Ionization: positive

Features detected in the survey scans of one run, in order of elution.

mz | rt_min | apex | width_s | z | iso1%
508.508 | 15.11 | 2.4e1 | 4 | - | -
594.607 | 15.11 | 2.1e1 | 3 | - | -
338.344 | 15.11 | 1.9e1 | 4 | - | -
518.467 | 15.11 | 1.8e1 | 4 | - | -
492.462 | 15.11 | 1.6e1 | 6 | - | -
113.972 | 15.11 | 1.4e1 | 3 | - | -
612.555 | 15.11 | 1.4e1 | 8 | - | -
274.912 | 15.11 | 1.1e1 | 3 | - | -
534.511 | 15.12 | 3.1e1 | 4 | - | -
286.915 | 15.12 | 2.8e1 | 4 | - | -
453.783 | 15.12 | 2.4e1 | 4 | - | -
482.475 | 15.12 | 2.1e1 | 8 | - | -
650.652 | 15.12 | 1.6e1 | 6 | - | -
668.623 | 15.12 | 1.2e1 | 4 | - | -
314.282 | 15.12 | 8.1e0 | 5 | - | -
156.997 | 15.13 | 2.0e1 | 7 | - | -
526.439 | 15.13 | 8.5e0 | 5 | - | -
536.526 | 15.14 | 3.1e1 | 11 | - | -
580.584 | 15.14 | 2.8e1 | 11 | - | -
114.021 | 15.14 | 2.7e1 | 13 | - | -
605.592 | 15.14 | 1.6e1 | 4 | - | -
112.966 | 15.14 | 1.1e1 | 4 | - | -
495.490 | 15.14 | 1.0e1 | 5 | - | -
100.080 | 15.14 | 8.1e0 | 4 | - | -
302.907 | 15.14 | 2.0e1 | 6 | - | -
568.589 | 15.14 | 1.9e1 | 4 | - | -
586.546 | 15.14 | 1.8e1 | 6 | - | -
102.510 | 15.14 | 1.2e1 | 17 | - | -
101.968 | 15.14 | 1.1e1 | 5 | - | -
500.536 | 15.14 | 9.1e0 | 7 | - | -
117.967 | 15.15 | 2.2e1 | 12 | - | -
636.650 | 15.15 | 2.0e1 | 12 | - | -
124.966 | 15.15 | 1.0e1 | 14 | - | -
520.489 | 15.16 | 2.8e1 | 8 | - | -
537.527 | 15.16 | 1.8e1 | 4 | - | -
313.910 | 15.16 | 1.8e1 | 11 | - | -
225.004 | 15.16 | 1.7e1 | 4 | - | -
171.160 | 15.16 | 6.1e0 | 4 | - | -
648.655 | 15.17 | 2.2e1 | 5 | - | -
626.643 | 15.17 | 1.3e1 | 5 | - | -
